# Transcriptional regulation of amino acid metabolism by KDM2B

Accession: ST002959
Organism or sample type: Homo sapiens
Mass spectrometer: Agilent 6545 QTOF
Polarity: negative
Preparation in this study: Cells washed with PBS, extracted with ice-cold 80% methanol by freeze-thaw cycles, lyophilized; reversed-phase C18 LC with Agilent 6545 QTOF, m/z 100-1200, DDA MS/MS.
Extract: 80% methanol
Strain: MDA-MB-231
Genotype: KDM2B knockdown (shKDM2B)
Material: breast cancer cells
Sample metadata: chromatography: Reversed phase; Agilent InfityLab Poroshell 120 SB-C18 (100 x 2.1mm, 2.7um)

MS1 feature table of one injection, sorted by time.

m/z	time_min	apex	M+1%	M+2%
281.0055	9.40	4.1e4	-	-
659.2240	9.40	4.0e4	33	-
388.0829	9.40	3.5e4	-	-
343.1393	9.41	2.4e5	21	-
273.1250	9.41	6.3e4	-	-
265.0325	9.41	5.2e4	-	-
752.3851	9.41	3.7e4	93	-
479.1601	9.42	1.2e5	26	-
244.1552	9.42	3.6e4	-	-
317.0064	9.43	8.1e4	-	-
364.1884	9.45	3.0e5	20	-
200.1285	9.46	1.4e5	-	-
143.0701	9.46	3.4e4	-	-
1051.5300	9.48	1.5e5	99	-
493.2675	9.48	8.0e4	21	-
315.1446	9.48	6.7e4	19	-
273.1347	9.48	3.9e4	-	-
276.9919	9.48	3.4e5	7	-
188.9973	9.48	4.4e4	-	-
377.0437	9.50	3.6e4	-	-
255.0263	9.51	1.5e5	-	-
144.9908	9.51	1.4e5	-	-
333.0186	9.51	1.1e5	-	-
281.0056	9.51	4.2e4	-	-
609.2606	9.52	1.7e5	70	-
375.1001	9.52	1.6e5	17	-
289.0119	9.52	7.5e4	-	-
615.2318	9.53	3.7e4	51	-
281.0460	9.53	3.7e4	-	-
206.9882	9.54	8.2e4	-	-
413.1362	9.54	3.5e4	-	-
387.0789	9.57	2.3e5	17	37
703.2113	9.57	1.2e5	32	14
273.1251	9.57	8.9e4	-	-
659.2236	9.57	7.5e4	24	8
377.0977	9.57	5.2e4	-	-
189.0180	9.57	4.8e4	-	-
192.0481	9.57	4.3e4	-	-
435.0542	9.57	3.7e4	-	-
373.0842	9.58	2.4e5	18	-
176.9972	9.58	1.4e5	-	-
231.0500	9.59	1.1e5	-	-
451.0266	9.59	8.0e4	27	-
258.1710	9.59	5.5e4	-	-
206.0326	9.59	4.1e4	-	-
271.1186	9.60	5.0e4	-	-
454.1120	9.60	4.6e4	-	-
361.1504	9.64	5.5e4	-	-
209.0035	9.65	1.6e5	-	-
866.3564	9.68	7.8e4	96	-
294.9826	9.68	4.0e4	-	-
438.1344	9.69	9.7e4	25	-
257.1397	9.69	6.6e4	-	-
281.0456	9.70	3.5e4	-	-
243.1235	9.71	1.2e5	13	-
265.0325	9.71	5.2e4	-	-
532.1089	9.71	4.0e4	-	-
477.2726	9.73	1.3e5	25	-
164.9264	9.73	9.0e4	-	-
210.9990	9.73	5.7e4	-	-
285.0015	9.73	5.0e4	-	-
405.0007	9.73	4.1e4	13	-
607.2369	9.73	3.4e4	62	-
511.1331	9.74	1.2e5	27	-
269.0056	9.74	6.8e4	-	-
241.0106	9.75	2.9e5	-	-
356.2561	9.75	5.6e4	24	-
914.4693	9.76	1.2e5	105	-
909.4558	9.76	5.3e4	107	-
563.7303	9.78	3.7e4	74	-
891.4647	9.79	2.0e5	85	-
801.8354	9.79	3.5e4	36	-
408.1244	9.79	6.3e4	25	-
256.1552	9.80	8.4e4	-	-
245.1397	9.80	4.3e4	-	-
285.0007	9.83	4.7e4	-	-
265.0108	9.84	5.4e4	-	-
229.1078	9.84	4.8e4	-	-
295.0209	9.84	4.1e4	-	-
255.1142	9.85	2.4e5	18	-
331.0230	9.85	6.4e4	-	-
191.0341	9.85	6.2e4	-	-
299.0165	9.85	5.6e4	-	-
189.0180	9.88	4.2e4	-	-
336.1928	9.89	5.3e4	19	-
213.1126	9.89	4.4e4	15	-
231.1234	9.90	2.1e5	-	-
145.0860	9.91	2.2e5	-	-
355.0206	9.91	1.5e5	-	-
324.9931	9.91	6.0e4	-	-
191.0341	9.94	6.2e4	-	-
372.0631	9.94	4.2e4	-	-
125.0959	9.95	6.3e4	-	-
361.1506	9.95	5.1e4	22	-
766.4056	9.95	4.7e4	75	-
379.1430	9.96	8.2e4	20	-
371.0592	9.98	1.7e5	-	-
281.0056	10.00	5.7e4	-	-
249.0207	10.01	2.6e5	-	-
825.9207	10.01	1.5e5	88	-
